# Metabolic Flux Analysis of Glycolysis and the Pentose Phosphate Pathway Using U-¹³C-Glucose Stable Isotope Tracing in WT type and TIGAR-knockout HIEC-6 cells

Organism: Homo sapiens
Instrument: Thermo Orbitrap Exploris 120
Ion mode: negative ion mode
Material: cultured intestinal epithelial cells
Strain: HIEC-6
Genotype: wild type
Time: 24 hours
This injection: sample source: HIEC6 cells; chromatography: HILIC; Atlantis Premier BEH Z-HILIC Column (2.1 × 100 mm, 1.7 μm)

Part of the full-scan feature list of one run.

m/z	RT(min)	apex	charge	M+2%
238.9128	4.69	3.5e5	-	-
389.1259	4.69	3.1e5	-	-
179.0560	4.70	3.3e5	-	-
596.0538	4.70	2.5e5	-	-
266.9090	4.70	1.9e5	-	-
176.8953	4.70	5.1e5	-	-
195.9058	4.70	1.6e6	1	2
191.9838	4.70	5.5e5	-	-
236.9528	4.70	5.4e5	-	-
551.0323	4.70	3.8e5	-	-
117.9287	4.71	1.8e6	1	-
272.8832	4.71	1.2e6	-	-
99.9258	4.71	4.4e5	-	-
105.0387	4.71	3.3e5	-	-
196.9027	4.71	2.5e5	-	-
273.8831	4.71	2.3e5	-	-
192.9114	4.71	6.0e5	-	-
480.9850	4.71	2.6e5	-	-
656.9968	4.71	2.1e5	-	-
176.8953	4.72	5.1e5	-	-
304.9791	4.72	1.9e5	-	-
574.9933	4.72	1.9e5	1	-
633.0353	4.72	2.5e5	-	-
278.9814	4.73	1.3e6	-	-
215.0328	4.73	8.2e5	-	-
172.1091	4.73	2.9e5	-	-
217.0298	4.73	2.6e5	-	-
410.9873	4.73	2.1e5	-	-
87.0087	4.73	2.3e5	-	-
199.0918	4.74	1.1e6	-	-
127.0513	4.74	8.2e5	-	-
161.0455	4.74	6.2e5	-	-
239.0772	4.74	5.5e5	1	-
217.0960	4.74	5.3e5	-	-
286.1240	4.74	2.5e5	-	-
162.0682	4.74	2.3e5	-	-
308.0988	4.74	1.9e5	-	-
180.0778	4.74	7.9e5	-	-
626.1143	4.74	2.5e5	-	-
343.1235	4.75	1.4e6	1	-
544.1112	4.75	3.5e5	-	-
566.0932	4.75	2.8e5	-	-
301.0766	4.75	1.7e6	1	-
276.0546	4.75	2.0e5	-	-
104.0353	4.75	8.3e5	-	-
619.1934	4.75	6.0e5	-	-
477.1691	4.75	2.0e5	-	-
701.1966	4.76	4.3e5	1	-
776.2782	4.76	4.2e5	1	-
216.3149	4.76	2.8e5	-	-
511.1067	4.76	2.1e5	-	-
653.1728	4.76	2.0e5	-	-
783.1996	4.76	2.0e5	-	-
238.0809	4.76	9.9e5	1	-
466.1749	4.76	7.2e5	-	-
320.0840	4.76	5.3e5	1	-
492.1237	4.76	5.0e5	-	-
618.2431	4.76	3.2e5	-	-
220.0701	4.76	2.7e5	-	-
858.2810	4.76	2.4e5	-	-
699.2430	4.76	2.2e5	-	-
109.0408	4.76	2.0e5	-	-
537.1902	4.77	1.1e6	1	-
623.2600	4.77	9.4e5	1	-
460.1549	4.77	7.9e5	1	-
856.3275	4.77	2.8e5	1	-
215.8852	4.77	2.1e5	-	-
729.2114	4.77	2.0e5	-	-
199.0723	4.77	1.8e6	-	-
694.2752	4.77	1.6e6	1	-
383.1685	4.77	9.7e5	-	-
657.1977	4.77	7.3e5	1	51
380.1051	4.77	6.6e5	-	-
128.0353	4.77	6.4e5	-	-
333.0377	4.77	5.0e5	-	-
242.1147	4.77	4.8e5	-	-
280.0030	4.77	4.0e5	-	-
493.1177	4.77	2.9e5	-	-
171.0775	4.77	2.9e5	-	-
215.8831	4.77	2.7e5	-	-
478.0769	4.77	2.7e5	-	-
113.0721	4.77	2.6e5	-	-
254.0239	4.77	2.6e5	-	-
260.1162	4.77	2.5e5	-	-
484.0981	4.77	2.3e5	-	-
471.1609	4.77	1.9e5	-	-
606.8172	4.77	1.9e5	-	-
317.0240	4.78	1.6e6	1	-
314.0298	4.78	1.3e6	-	-
134.8947	4.78	1.3e6	-	-
617.2399	4.78	1.1e6	-	-
933.3639	4.78	6.3e5	1	-
651.1777	4.78	6.0e5	1	-
199.0855	4.78	5.1e5	-	-
334.0353	4.78	4.7e5	-	-
168.9894	4.78	4.7e5	-	-
155.0826	4.78	3.7e5	-	-
862.3477	4.78	3.0e5	-	-
705.2628	4.78	2.7e5	-	-
356.0167	4.78	2.4e5	-	-
